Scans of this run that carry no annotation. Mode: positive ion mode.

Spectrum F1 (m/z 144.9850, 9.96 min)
{115.9637: 4; 121.9663: 100; 123.9662: 13; 131.9609: 23; 132.9676: 8; 144.9824: 26}

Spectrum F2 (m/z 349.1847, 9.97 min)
{99.0829: 3; 173.1232: 4; 176.9889: 4; 212.1005: 4; 227.2049: 3; 244.8324: 3; 264.9312: 3; 291.1745: 3; 333.1531: 3; 334.2101: 3; 347.1690: 3; 347.2003: 4; 349.1858: 100}

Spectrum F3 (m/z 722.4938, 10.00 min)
{201.1297: 5; 212.0992: 4; 219.0642: 5; 253.2114: 3; 309.2877: 4; 383.1490: 7; 403.2748: 5; 439.2035: 7; 495.2641: 8; 496.2551: 6; 514.3494: 4; 534.9894: 3; 551.3281: 3; 552.3279: 5; 607.3735: 6; 663.4526: 24; 664.1263: 3; 664.4543: 19; 665.4691: 5; 685.3510: 5; 685.4349: 100; 686.4355: 47; 686.9356: 3; 687.4418: 5; 719.3901: 10; 719.4995: 3; 720.6350: 3; 720.8362: 4; 722.4894: 5}

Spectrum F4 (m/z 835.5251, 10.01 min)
{173.0276: 4; 173.0790: 100; 174.0786: 6; 189.0183: 4; 197.0755: 4; 203.1486: 5; 273.1756: 5; 303.1692: 5; 383.2598: 4; 467.3300: 5; 550.9457: 3; 552.8992: 4; 556.9989: 4; 575.3875: 3; 641.4282: 4; 675.0136: 4; 685.4429: 4; 735.6223: 3; 797.3002: 3; 814.5621: 3; 831.5557: 3; 832.4008: 4; 832.4831: 4; 832.9009: 6; 833.0319: 4; 833.5345: 4}

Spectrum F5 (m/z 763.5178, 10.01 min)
{87.0452: 9; 97.0746: 11; 101.0715: 100; 102.0740: 8; 107.0082: 8; 157.1100: 7; 157.1281: 12; 207.1023: 6; 289.1461: 9; 306.2203: 16; 350.2246: 8; 351.2209: 8; 383.9281: 10; 396.9231: 19; 425.9558: 9; 426.8006: 7; 435.2988: 14; 446.2758: 8; 453.8147: 7; 475.2902: 8; 505.3228: 8; 512.0040: 11; 538.0198: 9; 549.3161: 7; 551.7075: 11; 571.3828: 11; 597.9306: 10; 612.4149: 13; 624.9276: 11; 696.3524: 7; 699.4904: 20; 718.2656: 7; 737.4946: 9; 760.7075: 9; 761.0591: 17; 761.2103: 9}

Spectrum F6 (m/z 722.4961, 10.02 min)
{383.1285: 4; 439.2073: 6; 495.2674: 11; 496.2658: 3; 551.3317: 5; 552.3408: 3; 607.3949: 6; 608.3998: 4; 663.4542: 9; 664.4534: 6; 685.4338: 100; 686.4365: 34; 720.4217: 4; 720.5109: 3}

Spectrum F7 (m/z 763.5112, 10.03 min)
{101.0710: 100; 101.9741: 8; 133.0845: 7; 244.1685: 11; 255.1229: 9; 263.0475: 7; 295.1084: 10; 336.7251: 8; 356.9152: 7; 371.2430: 7; 473.9861: 9; 488.3234: 12; 506.3416: 7; 525.3511: 8; 525.8524: 8; 554.8652: 7; 555.3748: 10; 592.2144: 10; 597.3368: 10; 635.4288: 8; 649.3079: 9; 661.9874: 8; 680.4717: 7; 721.4848: 9; 721.5365: 8; 724.8054: 15; 759.0205: 10; 760.5344: 7; 760.7706: 7; 761.0032: 7; 761.0646: 11; 761.9208: 10; 763.5217: 8}

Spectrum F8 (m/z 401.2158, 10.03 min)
{111.0787: 7; 121.1032: 5; 133.9804: 12; 137.0667: 6; 147.1154: 15; 159.9735: 6; 165.0624: 6; 167.9974: 6; 182.9983: 8; 190.9250: 5; 201.0377: 6; 208.0469: 6; 222.0107: 8; 225.9044: 6; 261.1320: 6; 268.9196: 6; 271.1033: 6; 278.0832: 12; 288.9789: 9; 291.0735: 10; 291.1924: 7; 292.0834: 7; 313.0255: 7; 316.0122: 7; 326.6506: 7; 344.6670: 7; 349.0426: 9; 352.6765: 25; 352.9027: 7; 353.1784: 30; 353.6820: 21; 358.9236: 6; 360.2003: 10; 368.9993: 8; 374.9330: 5; 399.3088: 100}

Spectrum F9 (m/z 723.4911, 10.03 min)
{327.0854: 3; 439.2079: 6; 495.2647: 9; 551.3329: 8; 607.3924: 5; 608.3926: 5; 663.4563: 11; 664.4557: 7; 685.4366: 100; 686.4368: 44; 687.4370: 10}

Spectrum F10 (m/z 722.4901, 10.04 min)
{251.0509: 3; 439.2049: 5; 495.2669: 11; 496.2671: 3; 551.3348: 7; 552.3328: 6; 607.3895: 7; 608.3880: 3; 663.4555: 15; 664.4485: 6; 685.4355: 100; 686.4376: 30}

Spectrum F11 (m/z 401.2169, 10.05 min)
{115.9674: 6; 116.9693: 5; 119.9584: 5; 122.0650: 6; 133.9787: 7; 150.9862: 6; 163.0898: 6; 171.0029: 6; 178.8933: 4; 190.9011: 4; 191.1418: 6; 193.9725: 4; 221.9979: 4; 234.0791: 5; 238.0213: 5; 255.9601: 5; 263.0478: 4; 263.0757: 4; 263.9336: 5; 268.1636: 6; 271.1470: 6; 278.0824: 4; 291.9714: 6; 298.1528: 6; 325.1439: 6; 342.0130: 6; 352.6784: 28; 352.9407: 4; 353.1809: 14; 353.6783: 25; 360.1891: 5; 361.6856: 8; 363.0045: 5; 377.9827: 4; 378.0088: 6; 399.3074: 100}

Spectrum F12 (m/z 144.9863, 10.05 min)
{114.9524: 4; 121.9660: 100; 131.9610: 23; 138.9585: 3}

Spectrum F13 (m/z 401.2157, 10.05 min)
{100.0725: 9; 115.9655: 20; 116.9834: 8; 131.9713: 6; 133.9785: 7; 139.9936: 5; 147.1171: 7; 173.0750: 8; 194.9619: 5; 217.0505: 7; 222.0207: 6; 231.0395: 9; 243.9327: 5; 244.9283: 5; 246.0109: 7; 246.9112: 8; 247.9279: 9; 265.1277: 6; 269.1395: 8; 271.1251: 6; 277.9684: 6; 283.1068: 9; 296.9804: 9; 312.9626: 5; 325.9904: 5; 352.6894: 12; 353.1721: 17; 353.6913: 16; 354.1864: 6; 366.9998: 8; 373.9519: 6; 378.0077: 7; 379.1874: 6; 390.1111: 8; 393.9828: 7; 399.3091: 100}

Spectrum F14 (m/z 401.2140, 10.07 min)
{82.9455: 6; 115.9638: 10; 117.9461: 6; 135.9733: 6; 138.1016: 9; 148.9645: 9; 149.9888: 6; 158.9593: 7; 164.9584: 7; 175.0137: 7; 196.0034: 9; 208.9524: 7; 232.0443: 5; 262.0560: 5; 263.0461: 7; 278.0684: 8; 282.9941: 5; 323.9086: 5; 324.6515: 7; 329.0995: 5; 345.6856: 11; 352.6700: 16; 353.1777: 23; 353.6838: 6; 360.9988: 5; 362.0730: 6; 373.9654: 6; 374.0762: 6; 389.7093: 8; 399.1817: 5; 399.3102: 100; 401.2139: 7}

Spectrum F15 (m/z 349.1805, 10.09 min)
{178.9973: 43; 203.0292: 59; 342.9963: 57; 347.1695: 100}

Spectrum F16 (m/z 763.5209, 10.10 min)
{81.0309: 8; 98.0734: 8; 101.0718: 100; 121.0994: 10; 150.9948: 10; 184.8900: 11; 266.7867: 8; 267.1638: 10; 293.1853: 15; 334.1208: 10; 342.2108: 9; 356.0834: 9; 382.1753: 7; 415.9361: 12; 421.2026: 9; 438.8009: 9; 447.2984: 8; 454.3498: 9; 502.0430: 10; 507.0160: 8; 512.0198: 11; 537.6759: 7; 618.4166: 9; 624.4454: 16; 720.0013: 8; 720.1641: 8; 728.9863: 13; 760.1924: 8}

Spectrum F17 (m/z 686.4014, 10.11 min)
{87.0460: 64; 195.1456: 44; 235.1977: 39; 313.2029: 42; 335.2036: 41; 344.9774: 36; 358.8095: 39; 389.2642: 36; 415.9439: 45; 456.9875: 41; 460.3246: 37; 496.3372: 37; 544.1812: 41; 601.0431: 36; 669.9495: 52; 679.9888: 52; 683.4312: 37; 684.3589: 47; 684.6392: 69; 684.7181: 100; 684.7881: 42}

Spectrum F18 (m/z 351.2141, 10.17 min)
{80.9467: 7; 85.1044: 6; 90.9808: 9; 117.0307: 11; 161.0238: 7; 167.9924: 7; 192.0435: 6; 193.1196: 5; 218.1583: 7; 248.1320: 10; 293.1336: 8; 308.9000: 7; 335.2532: 6; 348.3051: 8; 349.1304: 6; 349.1859: 100; 351.2141: 45}

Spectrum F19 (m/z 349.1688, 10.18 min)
{173.0998: 24; 176.9770: 29; 187.0211: 39; 198.1283: 29; 200.9654: 24; 202.0424: 34; 208.9336: 20; 230.8861: 22; 233.0243: 39; 237.9391: 43; 251.1245: 21; 281.1028: 20; 293.2007: 25; 309.0354: 20; 331.1725: 22; 333.2011: 40; 347.1754: 100}

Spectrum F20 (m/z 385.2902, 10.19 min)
{101.0730: 7; 129.9883: 6; 208.9116: 7; 216.0079: 8; 238.8446: 6; 277.1410: 7; 279.9971: 6; 365.1608: 6; 381.4592: 5; 383.2037: 23; 383.2766: 15; 383.3102: 14; 385.2928: 100}

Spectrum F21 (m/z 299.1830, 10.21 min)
{90.9790: 5; 107.9646: 4; 109.0668: 4; 188.9919: 3; 253.1693: 4; 279.1494: 3; 297.1145: 3; 297.1404: 3; 297.1813: 4; 297.2644: 4; 299.1813: 100}

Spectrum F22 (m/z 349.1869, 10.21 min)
{154.0781: 5; 174.0516: 5; 179.0268: 4; 181.0607: 7; 198.1269: 4; 200.9543: 3; 209.9734: 3; 233.1116: 4; 289.1561: 7; 293.0939: 4; 296.9626: 3; 333.2219: 4; 347.1653: 4; 349.1845: 100}

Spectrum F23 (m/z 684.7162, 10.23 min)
{117.0880: 42; 117.9585: 50; 123.0364: 42; 159.0249: 54; 165.0151: 52; 217.1046: 50; 226.9289: 46; 233.1729: 42; 250.0423: 46; 252.1576: 100; 281.1316: 46; 302.7042: 40; 306.0918: 54; 311.1334: 46; 311.9359: 92; 324.3001: 48; 347.7299: 65; 398.1129: 77; 447.1083: 52; 457.1916: 38; 457.2853: 77; 511.3714: 71; 515.9379: 52; 548.9718: 40; 555.9685: 56; 617.4084: 54; 626.4511: 40; 636.2741: 50; 638.0215: 38; 641.5029: 40; 646.0968: 42; 658.8169: 44; 681.3414: 44; 681.4366: 50; 681.7119: 46; 682.4784: 46}

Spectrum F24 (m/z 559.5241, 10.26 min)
{101.0563: 6; 120.9860: 6; 129.0293: 8; 137.0548: 7; 158.0657: 6; 174.0681: 7; 177.0042: 6; 182.0904: 8; 206.8900: 5; 222.9724: 8; 228.8177: 8; 249.1432: 4; 254.9699: 6; 257.9219: 7; 277.1081: 7; 294.9383: 9; 297.1213: 5; 305.9807: 4; 315.2010: 6; 321.2438: 5; 325.1602: 4; 326.1299: 7; 348.2646: 5; 352.8947: 5; 375.0526: 7; 382.8192: 5; 383.8234: 6; 389.0871: 8; 389.1491: 6; 393.0119: 12; 393.1948: 6; 412.1684: 7; 485.0305: 6; 508.5698: 8; 557.3059: 5; 559.5203: 100}

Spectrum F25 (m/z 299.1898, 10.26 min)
{256.9135: 28; 256.9584: 21; 263.1546: 21; 283.1811: 100; 297.1165: 25; 297.1803: 24}

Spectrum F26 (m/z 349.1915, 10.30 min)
{123.0415: 48; 205.0775: 48; 222.0816: 35; 283.1435: 41; 290.1859: 32; 291.2653: 44; 309.2212: 27; 325.9384: 25; 333.0315: 27; 333.1701: 33; 335.2763: 37; 347.1738: 100}

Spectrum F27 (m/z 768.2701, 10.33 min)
{117.0927: 26; 184.8860: 25; 196.1339: 28; 237.1100: 26; 278.1284: 23; 295.8582: 36; 302.1144: 31; 336.9732: 39; 337.2177: 25; 377.2068: 23; 379.2536: 45; 431.0077: 24; 443.0854: 37; 461.2039: 25; 494.9869: 37; 509.9785: 25; 529.0001: 28; 561.3812: 32; 587.2657: 23; 604.0748: 24; 611.9134: 23; 658.0994: 27; 670.4584: 27; 680.2907: 41; 682.5925: 42; 735.2411: 36; 748.5792: 32; 760.9674: 25; 764.4437: 28; 765.0113: 27; 765.5352: 24; 765.7791: 25; 766.2811: 33; 766.5053: 30; 768.2800: 100}

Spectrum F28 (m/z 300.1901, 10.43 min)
{159.0841: 53; 162.9988: 72; 184.8887: 100; 233.0105: 61; 243.0812: 58; 253.1726: 44; 256.0405: 64; 257.0083: 92; 259.9699: 72; 284.1806: 53; 298.1615: 56; 298.2534: 44}

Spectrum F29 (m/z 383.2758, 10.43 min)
{80.9492: 45; 149.0613: 52; 167.0663: 48; 173.9739: 40; 194.9829: 50; 204.0132: 42; 212.2037: 70; 219.0340: 48; 253.1019: 55; 281.0298: 65; 286.0239: 50; 304.8770: 90; 315.1938: 55; 339.1425: 55; 363.1884: 40; 380.9525: 45; 381.1836: 48; 381.2316: 40; 381.2986: 100}

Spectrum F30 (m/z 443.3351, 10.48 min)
{101.0709: 11; 118.9693: 6; 165.0882: 7; 179.0674: 7; 203.0488: 7; 271.1556: 7; 272.9742: 7; 291.1273: 6; 302.9813: 16; 309.1720: 7; 311.1453: 7; 327.1312: 7; 440.3493: 6; 441.1756: 12; 441.2217: 6; 441.3226: 13; 441.3742: 10; 443.3373: 100}

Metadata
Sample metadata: a blank or control run
